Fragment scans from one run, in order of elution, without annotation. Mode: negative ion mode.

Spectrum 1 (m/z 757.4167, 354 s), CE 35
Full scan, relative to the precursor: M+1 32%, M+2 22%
20-100%: 100.9329, 115.9199, 146.0507, 158.9743, 163.8508, 216.9473, 239.8309, 303.2956, 432.4081.

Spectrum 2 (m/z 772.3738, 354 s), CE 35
20-100%: 100.9329, 115.9199, 158.9744, 462.2847, 594.3812, 726.4778. 0-20%: 88.9760, 120.1596, 141.0940, 208.0302, 219.8975, 614.5679, 723.2723, 758.4442.

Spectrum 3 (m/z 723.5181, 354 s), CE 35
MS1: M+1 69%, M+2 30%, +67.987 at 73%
20-100%: 673.5303. 0-20%: 124.0678, 141.1782, 205.0358, 301.6779, 328.8536, 341.3937, 368.1682, 371.8905, 457.8203.

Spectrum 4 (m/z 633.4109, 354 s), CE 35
20-100%: 142.1851, 191.1344, 213.8768, 520.3444, 541.3690, 592.3489.

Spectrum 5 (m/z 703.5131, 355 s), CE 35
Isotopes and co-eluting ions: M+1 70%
20-100%: 107.9247, 129.9175, 153.0869, 213.2466, 394.0349, 398.3860, 570.4841, 631.6526.

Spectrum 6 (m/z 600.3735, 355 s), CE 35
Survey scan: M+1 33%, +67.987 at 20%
20-100%: 90.9051, 151.1063, 180.7991, 187.8824, 464.2752, 547.4349, 554.3673.

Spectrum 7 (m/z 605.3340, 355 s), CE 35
20-100%: 100.9329, 112.9850, 115.9199, 118.8553, 158.9745, 205.9446, 580.7236, 586.6411. 0-20%: 161.8228, 219.1450, 415.9515, 546.2818.

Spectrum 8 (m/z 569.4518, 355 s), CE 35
20-100%: 391.2323, 523.3297. 0-20%: 74.9598, 383.3712.

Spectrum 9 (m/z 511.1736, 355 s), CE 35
20-100%: 102.9561, 112.9850, 238.9307, 315.0605, 333.0718, 465.1684. 0-20%: 192.0941, 296.8042, 306.9174, 344.3362.

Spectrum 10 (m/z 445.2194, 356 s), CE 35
20-100%: 68.9952, 112.9849. 0-20%: 97.9802, 104.9532, 174.0908, 358.7325, 393.8616.

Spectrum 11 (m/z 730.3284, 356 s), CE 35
20-100%: 158.9756, 462.2881, 552.3385, 594.3850, 684.4354. 0-20%: 100.9335, 115.9206, 191.8803, 245.7466, 250.2698, 276.1459, 290.9706, 352.9069, 375.2404, 472.4312, 489.7466, 630.2247.

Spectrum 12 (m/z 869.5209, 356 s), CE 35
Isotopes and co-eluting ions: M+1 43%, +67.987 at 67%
20-100%: 112.9848, 163.8282, 190.8761, 204.9763, 241.0796, 375.1675, 399.8675, 673.5267, 735.5327. 0-20%: 129.0986.

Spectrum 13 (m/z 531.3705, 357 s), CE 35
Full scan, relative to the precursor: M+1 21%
20-100%: 106.9005, 107.9291, 124.0056, 133.1071, 146.0945, 217.2672, 257.9784, 365.3726, 371.2153, 441.3441.

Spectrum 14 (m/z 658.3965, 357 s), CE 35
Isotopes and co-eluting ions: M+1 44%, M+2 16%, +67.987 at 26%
20-100%: 480.2958, 481.2990, 482.2963, 614.3923. 0-20%: 96.9809, 268.0802, 348.9400, 361.1449, 397.8358, 466.4455.

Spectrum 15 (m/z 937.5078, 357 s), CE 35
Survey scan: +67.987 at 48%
20-100%: 104.9275, 112.9846, 131.0562, 153.8575, 365.3774, 420.9502.

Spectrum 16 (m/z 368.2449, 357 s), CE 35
20-100%: 199.0447, 224.0764, 268.0651, 296.0969, 324.0915. 0-20%: 85.0468, 97.9263, 137.9369, 230.8152.

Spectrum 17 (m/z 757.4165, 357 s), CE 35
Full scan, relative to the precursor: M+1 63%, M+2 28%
20-100%: 100.9330, 115.9199, 117.1009, 132.9160, 143.9702, 158.9745, 167.1124, 248.1582, 295.3578, 309.2900, 493.3514.

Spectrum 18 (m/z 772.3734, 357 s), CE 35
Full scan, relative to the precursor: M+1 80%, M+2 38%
20-100%: 100.9329, 158.9744, 185.8238, 212.7771, 425.9571, 462.2846, 594.3805, 599.0157, 726.4789. 0-20%: 86.0652, 114.9335, 115.9198, 143.9221, 153.1960, 160.0776, 241.1781, 252.2543, 264.1984, 647.9349.

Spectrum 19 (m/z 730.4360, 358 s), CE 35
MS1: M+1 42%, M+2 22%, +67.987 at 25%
20-100%: 112.0367, 143.1522, 145.8403, 165.0921, 287.1973, 388.4289, 548.0270, 554.3389, 596.3794, 619.1825, 620.8923, 638.4344, 686.4279. 0-20%: 98.0714.

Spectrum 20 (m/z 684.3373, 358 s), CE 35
20-100%: 112.9847, 227.9383, 425.2377, 495.7542, 505.3177, 506.3199, 506.7676, 515.5345, 524.2338, 547.4966, 557.5175, 586.9911, 638.4174.

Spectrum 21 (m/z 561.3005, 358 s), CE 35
20-100%: 77.9380, 112.9849, 129.1554, 139.1638, 324.0284, 515.3880. 0-20%: 78.9084, 107.0303, 144.1216.

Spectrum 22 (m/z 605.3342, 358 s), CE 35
20-100%: 100.9330, 112.9850, 115.9201, 158.9748. 0-20%: 98.9693, 192.8934, 211.8642, 212.0764, 228.1924, 282.3039, 318.3535, 601.9337.

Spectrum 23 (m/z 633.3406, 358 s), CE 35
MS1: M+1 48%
20-100%: 173.4034. 0-20%: 77.0179, 81.4876, 95.4904, 114.5313, 115.8650, 122.2289, 154.7493, 246.4859.

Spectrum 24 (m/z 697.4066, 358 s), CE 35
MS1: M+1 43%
20-100%: 84.0084, 168.1613, 169.1660, 260.1201, 267.1866, 288.8690, 480.2939, 524.0289, 626.3956.

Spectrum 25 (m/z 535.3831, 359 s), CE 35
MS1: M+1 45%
20-100%: 89.0240, 100.9331, 121.1397, 180.8933, 341.9428, 462.1256.

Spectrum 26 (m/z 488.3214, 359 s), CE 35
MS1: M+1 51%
20-100%: 84.0085, 110.1147, 131.8365, 137.9210, 150.0309, 296.1996, 397.2931.

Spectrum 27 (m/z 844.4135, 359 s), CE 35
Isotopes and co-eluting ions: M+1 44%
20-100%: 111.0922, 112.9847, 120.8926, 158.9744, 264.1620, 501.9618, 558.7901, 687.3942, 694.6690.

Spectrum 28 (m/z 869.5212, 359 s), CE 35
20-100%: 92.9194, 96.0975, 104.8459, 146.8299, 172.1098, 174.9530, 218.9667, 262.8145, 264.1829, 487.6691, 558.0810, 613.1676.

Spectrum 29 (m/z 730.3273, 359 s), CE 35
20-100%: 100.9336, 158.9756, 462.2879, 552.3383, 594.3843, 684.4361. 0-20%: 92.1033, 98.0508, 205.1888, 361.8064.

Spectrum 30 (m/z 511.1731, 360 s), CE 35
20-100%: 81.8998, 102.9562, 112.9851, 219.1136, 238.9303, 306.9167, 315.0625, 333.0713, 465.1675, 476.2967, 502.0599.

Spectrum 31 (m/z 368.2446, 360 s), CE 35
20-100%: 199.0441, 224.0758, 296.0968, 324.0914. 0-20%: 63.8893, 106.9444, 113.8571, 179.0179, 183.0495, 207.8424, 220.8506, 256.3235, 264.0352, 273.8180.

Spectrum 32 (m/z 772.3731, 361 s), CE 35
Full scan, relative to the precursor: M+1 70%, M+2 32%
20-100%: 100.9328, 115.9203, 158.9743, 462.2842, 558.4816, 594.3803, 613.3611, 726.4772. 0-20%: 98.9675, 103.9550, 114.9042, 154.9100, 160.1615, 161.1222, 257.0081, 266.1170, 289.1063, 298.1560, 342.0611, 355.2613, 764.5181.

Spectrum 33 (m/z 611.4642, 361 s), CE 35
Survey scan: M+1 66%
20-100%: 80.9976, 90.0576, 104.9515, 275.7195, 355.4130, 397.0665, 428.9331, 611.4651.

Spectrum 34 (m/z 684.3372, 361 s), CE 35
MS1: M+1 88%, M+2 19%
20-100%: 93.9869, 112.9846, 236.0653, 319.8344, 341.9446, 352.2565, 500.7536, 505.3178, 506.3196, 582.5367, 638.4153. 0-20%: 100.9151.

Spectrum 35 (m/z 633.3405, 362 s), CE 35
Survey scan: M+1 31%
20-100%: 77.0506, 104.0868, 174.1404, 197.0729, 260.3077, 294.3594, 458.0055, 485.3985.

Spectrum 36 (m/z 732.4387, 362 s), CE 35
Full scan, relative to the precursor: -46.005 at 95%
20-100%: 281.0155, 462.2852, 463.2843, 464.2865, 554.3356, 596.3819, 686.4312. 0-20%: 83.0125, 106.0607, 110.0910, 138.1530, 146.8796, 191.9767, 225.1051, 460.9562.

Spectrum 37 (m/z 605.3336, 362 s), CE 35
20-100%: 100.9329, 115.9201, 158.9744, 209.9560, 290.1661, 426.2783. 0-20%: 112.9846, 119.1597, 248.9597, 444.9397, 549.5331.

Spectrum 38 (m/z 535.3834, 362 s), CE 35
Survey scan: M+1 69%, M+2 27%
20-100%: 75.9520, 89.0238, 100.9331, 111.9130, 115.9197, 303.0434, 504.4330, 521.1741.

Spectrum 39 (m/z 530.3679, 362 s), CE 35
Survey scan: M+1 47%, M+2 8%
20-100%: 74.0683, 84.0086, 135.8993, 186.1516, 226.0209, 272.6955, 321.8633.

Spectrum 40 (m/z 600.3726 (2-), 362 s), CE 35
20-100%: 147.2952, 147.3046, 147.3139, 147.3226, 147.3329, 173.4044, 554.3225, 554.3676. 0-20%: 137.2959, 147.2781, 147.2848, 147.3410, 250.8813, 255.5027, 304.3267, 395.9473, 526.3366, 567.5531, 750.4036, 944.1785, 1025.7977, 1105.5862.

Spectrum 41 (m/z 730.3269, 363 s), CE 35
20-100%: 462.2875, 552.3387, 594.3844, 684.4355. 0-20%: 100.9332, 115.9206, 152.0862, 158.9752, 164.0944, 202.0432, 208.9937, 304.8892, 375.2384.

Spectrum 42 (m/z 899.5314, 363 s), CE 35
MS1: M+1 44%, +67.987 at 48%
20-100%: 104.8976, 112.9849, 126.0607, 239.9187, 296.1483, 321.1675, 336.2674, 349.3284, 424.2484, 493.4851, 508.1449, 676.4325, 703.5327.

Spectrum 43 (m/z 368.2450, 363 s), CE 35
20-100%: 224.0761, 296.0964, 324.0916. 0-20%: 87.9467, 90.9237, 97.1095, 103.0463, 119.1497, 153.0872, 163.0264, 232.9747, 261.0423, 315.0886, 324.1966, 355.9724.

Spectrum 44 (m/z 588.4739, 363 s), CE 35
20-100%: 112.9848, 190.0046, 326.3893, 366.4264, 384.8724.

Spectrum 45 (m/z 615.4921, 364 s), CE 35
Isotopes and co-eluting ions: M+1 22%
20-100%: 122.1400, 181.1272, 264.2565, 323.2525, 326.2230, 579.3434.

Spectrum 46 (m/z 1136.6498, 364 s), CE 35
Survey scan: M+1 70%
20-100%: 157.1002, 159.9429, 182.0680, 205.9616, 209.8013, 263.8020, 265.9081, 526.1083, 1022.6600, 1044.6390.

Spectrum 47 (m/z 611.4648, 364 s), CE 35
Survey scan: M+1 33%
20-100%: 100.0719, 104.9333, 133.8889, 173.9835, 208.1018, 238.8358, 257.1678, 315.1389, 340.8542, 391.2313, 499.0168, 530.2158, 565.3820, 611.4642.

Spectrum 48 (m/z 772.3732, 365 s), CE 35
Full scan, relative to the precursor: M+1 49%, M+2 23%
20-100%: 100.9329, 158.9744, 462.2841, 594.3805, 726.4772. 0-20%: 107.0875, 115.9198, 151.1049, 161.1342, 179.9159, 211.8474, 557.5169.

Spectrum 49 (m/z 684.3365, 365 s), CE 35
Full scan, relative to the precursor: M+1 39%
20-100%: 81.9057, 112.9848, 114.0331, 421.6888, 505.3182, 506.3203, 552.3331, 620.4128, 638.4147. 0-20%: 256.2751, 446.4047.

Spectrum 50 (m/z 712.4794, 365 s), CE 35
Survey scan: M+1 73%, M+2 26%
20-100%: 100.9336, 111.9613, 115.9206, 158.9755, 213.8279, 246.0151, 262.9881, 502.0596, 508.1614, 543.9346, 627.4915, 631.2728.

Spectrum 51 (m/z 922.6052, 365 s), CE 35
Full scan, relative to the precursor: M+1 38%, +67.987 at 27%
20-100%: 691.0864, 798.4450, 807.9412, 876.6005. 0-20%: 158.9737, 167.9137, 201.7673, 202.8670, 220.0647, 255.7162, 347.1763, 386.2766.

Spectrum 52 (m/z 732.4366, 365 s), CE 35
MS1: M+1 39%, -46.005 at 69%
20-100%: 115.8361, 159.8223, 380.3840, 394.4402, 462.2845, 464.2819, 546.6747, 554.3329, 617.9135, 672.7447, 686.4286.

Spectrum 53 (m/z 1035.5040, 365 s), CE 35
20-100%: 130.0070, 152.1747, 155.1342, 203.9328, 225.2812, 258.9323, 293.2484, 328.1504, 456.5282, 500.2608, 746.0634.

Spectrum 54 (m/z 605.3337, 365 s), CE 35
20-100%: 100.9330, 115.9200, 158.9745. 0-20%: 120.9598, 130.0859, 175.1771, 311.3034, 435.7709, 512.5262, 554.2614.

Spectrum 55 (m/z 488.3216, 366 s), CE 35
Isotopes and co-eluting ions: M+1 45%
20-100%: 69.0514, 84.0085, 107.0989, 116.0955, 158.2053, 240.9738, 259.7065, 260.1358, 278.9053, 284.0995, 288.3238, 403.0996, 405.0975.

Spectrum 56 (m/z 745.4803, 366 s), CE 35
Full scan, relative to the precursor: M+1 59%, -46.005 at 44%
20-100%: 699.4750. 0-20%: 87.9833, 111.1032, 143.9803, 145.9710, 177.1694, 182.2106, 224.9713, 384.0102, 484.8100.

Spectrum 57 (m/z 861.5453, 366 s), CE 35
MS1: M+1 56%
20-100%: 103.9397, 104.9776, 112.9854, 128.9633, 192.1208, 261.0253, 268.0831, 380.1114, 501.2927, 607.0616, 861.5450. 0-20%: 99.1390.

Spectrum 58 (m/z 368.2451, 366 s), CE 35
20-100%: 88.8916, 156.9978, 199.0443, 224.0757, 296.0966, 324.0914. 0-20%: 93.0301, 171.0353, 176.8729, 182.0677, 227.2599, 276.7849, 324.8604, 341.2993, 343.1519.

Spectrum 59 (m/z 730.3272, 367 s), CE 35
20-100%: 100.9336, 158.9756, 462.2879, 552.3380, 594.3853, 684.4352. 0-20%: 82.1016, 115.9207, 186.9619, 285.1532, 375.2387, 530.5689, 552.3783, 553.2945.

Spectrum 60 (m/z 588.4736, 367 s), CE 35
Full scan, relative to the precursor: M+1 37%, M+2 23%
20-100%: 83.0142, 112.9851, 210.0857, 316.8853, 365.9038, 368.3741, 373.1443, 415.1232, 457.6885.

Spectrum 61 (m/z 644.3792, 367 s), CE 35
20-100%: 113.1479, 373.9614, 397.4268, 508.3236, 552.3317, 598.3735.

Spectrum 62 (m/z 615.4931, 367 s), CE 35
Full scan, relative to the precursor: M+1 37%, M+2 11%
20-100%: 105.0172, 110.1395, 211.2020, 288.1017, 306.0739, 327.6600.

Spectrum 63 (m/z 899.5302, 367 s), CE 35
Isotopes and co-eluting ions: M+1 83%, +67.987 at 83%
20-100%: 95.1274, 99.8504, 112.9850, 125.0090, 127.8960, 207.9783, 304.8102, 350.2667, 372.8443, 410.7715, 464.4680, 554.6019, 660.1039, 703.5396.

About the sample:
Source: Homo sapiens
Mass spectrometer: Obitrap ID-X Tribrid
Decomposition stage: Fresh
Material: tibial bone
Clinical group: deceased body donor
Method: HILIC, negative ESI, metabolomics
Time: 2-10 days (fresh, pre-placement)
Project: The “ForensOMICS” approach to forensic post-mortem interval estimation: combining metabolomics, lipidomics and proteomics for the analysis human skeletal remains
